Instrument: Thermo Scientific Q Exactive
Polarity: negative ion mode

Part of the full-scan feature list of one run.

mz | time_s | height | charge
345.244 | 141 | 2.1e5 | -
225.113 | 141 | 2.0e5 | -
659.503 | 141 | 1.8e5 | -
250.027 | 141 | 1.1e5 | -
355.264 | 141 | 8.0e5 | 1
249.027 | 141 | 6.7e5 | -
657.487 | 141 | 3.1e5 | 1
134.894 | 141 | 2.2e5 | -
263.013 | 141 | 2.2e5 | -
325.217 | 141 | 2.1e5 | -
76.970 | 141 | 1.4e5 | -
236.105 | 141 | 1.0e5 | -
327.049 | 142 | 3.3e5 | -
404.150 | 142 | 2.1e5 | -
316.633 | 142 | 1.7e5 | -
285.596 | 142 | 1.6e5 | -
359.295 | 142 | 1.5e5 | -
350.175 | 142 | 1.3e5 | -
305.625 | 142 | 1.1e5 | -
271.145 | 142 | 1.0e5 | -
294.601 | 142 | 8.9e5 | 2
335.152 | 142 | 6.5e5 | -
320.169 | 142 | 5.9e5 | -
609.488 | 142 | 5.1e5 | -
288.609 | 142 | 5.0e5 | -
633.488 | 142 | 5.0e5 | 1
333.279 | 142 | 4.5e5 | -
273.185 | 142 | 3.1e5 | -
325.311 | 142 | 2.8e5 | -
363.209 | 142 | 2.7e5 | -
399.220 | 142 | 2.6e5 | -
457.153 | 142 | 2.5e5 | -
323.295 | 142 | 2.2e5 | -
304.064 | 142 | 2.2e5 | -
635.503 | 142 | 1.9e5 | -
629.457 | 142 | 1.8e5 | -
581.551 | 142 | 1.7e5 | -
637.283 | 142 | 1.6e5 | -
421.271 | 142 | 1.5e5 | -
593.550 | 142 | 1.4e5 | -
649.613 | 142 | 1.4e5 | -
73.249 | 142 | 1.2e5 | -
349.310 | 142 | 1.0e5 | -
370.169 | 142 | 1.0e5 | -
182.046 | 142 | 3.8e5 | -
233.012 | 142 | 2.7e5 | -
615.534 | 142 | 2.1e5 | -
489.324 | 142 | 1.7e5 | -
199.097 | 142 | 1.7e5 | -
271.191 | 142 | 1.7e5 | -
594.221 | 142 | 1.4e5 | -
576.229 | 142 | 1.4e5 | -
319.263 | 142 | 1.4e5 | -
670.296 | 143 | 1.7e5 | -
138.056 | 143 | 1.4e5 | -
402.231 | 143 | 1.3e5 | -
303.607 | 143 | 1.0e5 | -
153.981 | 143 | 8.8e5 | -
613.520 | 143 | 6.9e5 | 1
315.232 | 143 | 6.3e5 | -
589.519 | 143 | 4.4e5 | -
605.457 | 143 | 2.4e5 | 1
321.171 | 143 | 2.3e5 | -
668.280 | 143 | 2.3e5 | -
457.331 | 143 | 1.6e5 | -
365.268 | 143 | 1.5e5 | -
344.243 | 143 | 1.5e5 | -
284.111 | 143 | 6.1e5 | -
287.105 | 143 | 5.6e5 | -
255.124 | 143 | 2.9e5 | -
255.635 | 143 | 2.4e5 | -
289.110 | 143 | 2.2e5 | -
468.120 | 143 | 2.1e5 | -
122.975 | 143 | 2.0e5 | -
459.345 | 143 | 1.7e5 | -
273.098 | 143 | 1.7e5 | -
331.190 | 143 | 1.4e5 | -
480.278 | 144 | 7.6e5 | 1
235.170 | 144 | 7.1e5 | 1
303.060 | 144 | 6.0e5 | -
327.959 | 144 | 4.6e5 | -
250.019 | 144 | 3.8e5 | -
341.269 | 144 | 3.0e5 | -
591.535 | 144 | 3.0e5 | 1
317.249 | 144 | 2.6e5 | -
421.298 | 144 | 2.6e5 | -
441.266 | 144 | 1.8e5 | -
300.200 | 144 | 1.8e5 | -
583.472 | 144 | 7.7e5 | 1
393.240 | 144 | 4.3e5 | -
100.004 | 144 | 2.8e5 | -
511.272 | 144 | 2.5e5 | -
610.491 | 144 | 2.2e5 | -
286.184 | 144 | 2.0e5 | -
316.236 | 144 | 1.8e5 | -
339.209 | 144 | 1.6e5 | -
294.619 | 144 | 3.8e5 | -
246.007 | 144 | 3.2e5 | -
381.058 | 144 | 2.5e5 | -
95.952 | 144 | 2.3e5 | -
446.327 | 144 | 2.1e5 | -
82.954 | 144 | 1.8e5 | -
255.132 | 144 | 6.6e5 | -
586.491 | 144 | 4.4e5 | -
348.679 | 144 | 4.1e5 | -
309.170 | 144 | 2.6e5 | -
339.253 | 144 | 2.5e5 | -
590.522 | 144 | 1.8e5 | -
559.472 | 145 | 8.3e5 | 1
561.488 | 145 | 7.9e5 | 1
375.220 | 145 | 3.5e5 | -
256.102 | 145 | 3.2e5 | -
444.163 | 145 | 3.0e5 | -
513.479 | 145 | 1.8e5 | -
268.237 | 145 | 1.6e5 | -
315.977 | 145 | 1.5e5 | -
640.249 | 145 | 1.1e5 | -
284.117 | 145 | 4.3e5 | -
377.236 | 145 | 3.2e5 | -
293.248 | 145 | 3.0e5 | -
275.045 | 145 | 2.5e5 | -
553.519 | 145 | 2.4e5 | -
249.185 | 145 | 2.2e5 | -
399.089 | 145 | 2.0e5 | -
271.145 | 145 | 1.8e5 | -
254.623 | 145 | 7.9e5 | -
626.269 | 145 | 5.2e5 | -
303.066 | 145 | 3.7e5 | -
171.102 | 145 | 3.6e5 | -
275.201 | 145 | 3.2e5 | -
326.121 | 145 | 2.2e5 | -
352.224 | 145 | 1.9e5 | -
345.281 | 145 | 1.3e5 | -
448.137 | 146 | 7.9e5 | -
280.138 | 146 | 5.8e5 | -
348.177 | 146 | 4.9e5 | -
163.040 | 146 | 3.4e5 | -
221.104 | 146 | 1.7e5 | -
265.217 | 146 | 1.6e5 | -
578.245 | 146 | 2.6e5 | 1
255.631 | 146 | 2.3e5 | -
281.141 | 146 | 2.0e5 | -
487.341 | 146 | 1.9e5 | -
166.062 | 146 | 1.7e5 | -
529.283 | 146 | 1.4e5 | -
370.154 | 146 | 1.3e5 | -
351.220 | 146 | 8.7e5 | -
289.616 | 146 | 3.9e5 | 2
251.201 | 146 | 2.6e5 | -
207.139 | 146 | 2.3e5 | -
239.129 | 146 | 2.2e5 | -
272.168 | 146 | 2.2e5 | -
557.456 | 146 | 2.1e5 | 1
249.150 | 146 | 1.9e5 | -
295.181 | 146 | 1.8e5 | -
525.487 | 146 | 1.8e5 | -
271.228 | 146 | 1.7e5 | -
247.170 | 146 | 1.4e5 | -
251.012 | 147 | 2.3e5 | -
485.326 | 147 | 2.0e5 | -
627.273 | 147 | 1.7e5 | -
268.997 | 147 | 1.6e5 | -
187.097 | 147 | 1.6e5 | -
149.024 | 147 | 1.4e5 | -
312.171 | 147 | 1.4e5 | -
509.456 | 147 | 1.3e5 | -
191.107 | 147 | 1.2e5 | -
595.272 | 147 | 1.0e5 | -
235.181 | 147 | 1.0e5 | -
301.238 | 147 | 2.1e5 | -
294.984 | 147 | 1.4e5 | -
311.258 | 147 | 1.3e5 | -
343.227 | 147 | 7.4e5 | 1
357.149 | 147 | 5.6e5 | 1
328.664 | 147 | 4.7e5 | -
654.302 | 147 | 3.1e5 | 1
281.396 | 147 | 2.5e5 | -
256.363 | 147 | 2.3e5 | -
393.267 | 147 | 1.8e5 | -
295.133 | 147 | 1.7e5 | -
220.146 | 147 | 1.7e5 | -
277.028 | 147 | 1.3e5 | -
239.107 | 147 | 1.2e5 | -
399.184 | 147 | 1.2e5 | -
367.042 | 147 | 1.1e5 | -
258.153 | 148 | 7.0e5 | 1
236.105 | 148 | 5.4e5 | 1
298.246 | 148 | 4.4e5 | -
356.171 | 148 | 3.8e5 | -
291.124 | 148 | 2.8e5 | -
225.186 | 148 | 2.5e5 | -
313.238 | 148 | 2.2e5 | -
239.201 | 148 | 1.8e5 | -
201.149 | 148 | 1.4e5 | -
384.311 | 148 | 1.3e5 | -
501.215 | 148 | 1.2e5 | -
329.152 | 148 | 1.2e5 | -
281.060 | 148 | 1.1e5 | -
152.035 | 148 | 1.0e5 | -
339.044 | 148 | 9.8e4 | -
195.139 | 148 | 7.6e5 | 1
451.150 | 148 | 2.1e5 | -
367.166 | 148 | 1.7e5 | -
112.985 | 148 | 1.2e5 | -
352.158 | 148 | 1.1e5 | -
375.275 | 148 | 1.0e5 | -
222.158 | 148 | 1.0e5 | -
134.894 | 148 | 2.4e5 | -
552.298 | 148 | 1.6e5 | -
172.957 | 148 | 1.3e5 | -
194.057 | 148 | 1.2e5 | -
237.185 | 148 | 1.1e5 | -
258.991 | 148 | 2.0e5 | -
239.165 | 148 | 1.1e5 | -
213.186 | 149 | 8.0e5 | 1
221.154 | 149 | 4.9e5 | -
193.123 | 149 | 3.3e5 | -
545.314 | 149 | 2.4e5 | 1
196.994 | 149 | 1.2e5 | -
221.082 | 149 | 4.5e5 | -
243.125 | 149 | 2.4e5 | -
299.075 | 149 | 1.9e5 | -
263.131 | 149 | 1.5e5 | -
402.203 | 149 | 1.1e5 | -
187.133 | 149 | 1.1e5 | -
293.139 | 149 | 1.7e5 | -
334.161 | 150 | 2.3e5 | -
357.101 | 150 | 1.8e5 | -
335.653 | 150 | 1.1e5 | -
283.987 | 150 | 1.0e5 | -
315.196 | 150 | 6.6e5 | 1
531.298 | 150 | 5.5e5 | -
401.200 | 150 | 4.6e5 | -
387.238 | 150 | 3.3e5 | 1
197.154 | 150 | 2.0e5 | -
417.195 | 151 | 2.7e5 | 1
173.118 | 151 | 1.2e5 | -
319.227 | 152 | 2.3e5 | 1
293.212 | 152 | 1.3e5 | -
327.154 | 152 | 3.6e5 | 2
532.302 | 152 | 1.6e5 | -
313.181 | 152 | 1.2e5 | -
363.165 | 152 | 1.1e5 | -
273.091 | 152 | 1.1e5 | -
240.106 | 152 | 3.4e5 | -
276.029 | 152 | 3.4e5 | -
485.249 | 152 | 2.3e5 | 2
317.212 | 152 | 2.0e5 | 1
329.170 | 153 | 5.2e5 | 2
230.122 | 153 | 2.9e5 | -
297.614 | 153 | 2.8e5 | 2
142.051 | 153 | 1.0e5 | -
301.119 | 153 | 9.8e4 | -
594.240 | 153 | 3.5e5 | 1
474.256 | 153 | 2.0e5 | -
679.316 | 153 | 1.9e5 | 1
329.086 | 153 | 1.7e5 | -
473.247 | 153 | 1.7e5 | -
274.099 | 153 | 1.4e5 | -
415.143 | 153 | 9.9e4 | -
263.130 | 153 | 3.2e5 | 2
255.197 | 153 | 2.6e5 | -
475.263 | 153 | 1.4e5 | -
797.970 | 154 | 1.3e5 | -
694.273 | 154 | 1.2e5 | -
415.321 | 154 | 2.5e5 | -
264.138 | 154 | 2.0e5 | -
463.261 | 154 | 1.7e5 | 2
178.051 | 154 | 1.2e5 | -
185.154 | 155 | 6.2e5 | 1
246.991 | 155 | 3.2e5 | -
374.139 | 155 | 1.7e5 | -
926.521 | 155 | 1.5e5 | 1
257.175 | 155 | 1.5e5 | -
605.405 | 155 | 1.5e5 | 1
443.352 | 155 | 1.1e5 | -
799.008 | 155 | 4.1e5 | 1
188.035 | 155 | 5.2e5 | -
372.160 | 155 | 2.0e5 | 1
441.337 | 155 | 1.5e5 | -
216.106 | 156 | 3.5e5 | -
473.327 | 156 | 1.1e5 | -
134.061 | 156 | 1.0e5 | -
697.317 | 156 | 2.2e5 | -
264.160 | 156 | 1.6e5 | -
521.384 | 156 | 1.4e5 | 1
615.447 | 156 | 1.3e5 | -
222.091 | 156 | 1.1e5 | -
497.157 | 156 | 1.0e5 | -
155.107 | 156 | 7.7e5 | 1
270.617 | 156 | 7.3e5 | 2
695.239 | 156 | 4.5e5 | 1
343.149 | 156 | 3.8e5 | 2
295.227 | 156 | 3.5e5 | -
387.097 | 156 | 2.2e5 | 1
402.020 | 156 | 2.2e5 | -
448.241 | 156 | 2.1e5 | 2
169.123 | 156 | 2.0e5 | -
390.239 | 156 | 1.6e5 | -
331.191 | 156 | 1.4e5 | -
586.330 | 156 | 1.0e5 | -
142.917 | 157 | 4.9e5 | -
140.919 | 157 | 4.2e5 | -
234.158 | 157 | 2.0e5 | -
347.115 | 157 | 1.9e5 | 2
241.181 | 157 | 1.5e5 | -
255.106 | 157 | 1.4e5 | -
449.248 | 157 | 1.3e5 | -
283.191 | 157 | 1.3e5 | -
282.096 | 157 | 1.2e5 | -
253.144 | 157 | 7.5e5 | 1
557.279 | 157 | 2.1e5 | -
224.032 | 157 | 1.3e5 | -
250.145 | 157 | 2.2e5 | -
150.009 | 157 | 1.5e5 | -
259.074 | 158 | 1.1e5 | -
209.154 | 158 | 3.3e5 | -
164.035 | 158 | 2.6e5 | -
335.222 | 158 | 1.5e5 | -
445.368 | 158 | 1.0e5 | -
443.247 | 158 | 8.0e5 | 1
271.228 | 158 | 7.8e5 | 1
225.062 | 158 | 3.5e5 | -
153.092 | 158 | 2.6e5 | -
311.222 | 158 | 2.4e5 | -
429.337 | 158 | 2.3e5 | -
585.328 | 158 | 2.0e5 | -
263.164 | 158 | 1.2e5 | -
309.243 | 158 | 1.1e5 | -
95.980 | 158 | 1.0e5 | -
159.029 | 159 | 7.7e5 | -
283.079 | 159 | 5.3e5 | 1
365.117 | 159 | 4.2e5 | 1
445.084 | 159 | 1.6e5 | -
327.174 | 159 | 2.2e5 | 1
299.043 | 159 | 1.9e5 | -
219.175 | 159 | 1.8e5 | -
323.144 | 159 | 1.3e5 | -
228.160 | 159 | 1.1e5 | -
236.093 | 159 | 9.8e4 | -
192.048 | 160 | 3.2e5 | -
227.165 | 160 | 1.7e5 | -
173.045 | 160 | 1.2e5 | -
341.154 | 160 | 1.1e5 | -
226.144 | 160 | 1.0e5 | -
265.180 | 160 | 4.1e5 | -
345.185 | 160 | 2.7e5 | -
88.004 | 160 | 2.5e5 | -
345.176 | 160 | 1.9e5 | -
396.348 | 160 | 1.7e5 | -
351.164 | 160 | 1.0e5 | -
357.149 | 161 | 5.6e5 | 1
333.091 | 161 | 4.4e5 | 1
361.180 | 161 | 2.8e5 | -
298.046 | 161 | 2.5e5 | -
242.176 | 161 | 1.7e5 | -
401.023 | 161 | 1.7e5 | -
180.842 | 161 | 1.7e5 | -
260.082 | 161 | 1.5e5 | -
329.154 | 161 | 8.2e5 | 1
163.076 | 161 | 4.8e5 | -
510.252 | 161 | 3.6e5 | -
215.092 | 161 | 1.7e5 | -
141.092 | 161 | 1.4e5 | -
229.144 | 161 | 1.3e5 | -
157.087 | 161 | 1.1e5 | -
145.050 | 161 | 1.0e5 | -
257.212 | 161 | 1.0e5 | -
238.095 | 161 | 9.9e4 | -
221.154 | 161 | 6.8e5 | 1
373.045 | 161 | 4.4e5 | 1
403.191 | 161 | 3.7e5 | -
479.372 | 161 | 1.9e5 | -
367.212 | 161 | 1.7e5 | -
74.990 | 161 | 1.6e5 | -
433.066 | 161 | 1.6e5 | -
241.039 | 161 | 1.5e5 | -
333.206 | 161 | 1.5e5 | -
212.137 | 161 | 1.4e5 | -
448.064 | 161 | 1.3e5 | -
352.213 | 161 | 1.1e5 | -
521.082 | 161 | 1.1e5 | -
241.108 | 161 | 1.1e5 | -
183.139 | 161 | 1.0e5 | -
99.045 | 161 | 1.0e5 | -
239.165 | 161 | 1.0e5 | -
359.165 | 161 | 5.6e5 | 1
300.987 | 161 | 4.8e5 | -
269.610 | 161 | 3.6e5 | 2
119.050 | 161 | 3.1e5 | -
200.075 | 161 | 3.1e5 | -
145.087 | 161 | 2.4e5 | -
434.006 | 161 | 2.2e5 | -
467.242 | 161 | 2.0e5 | -
83.014 | 161 | 1.7e5 | -
195.024 | 161 | 1.4e5 | -
118.030 | 161 | 1.2e5 | -
362.184 | 161 | 1.2e5 | -
339.139 | 161 | 1.1e5 | -
247.170 | 161 | 1.0e5 | -
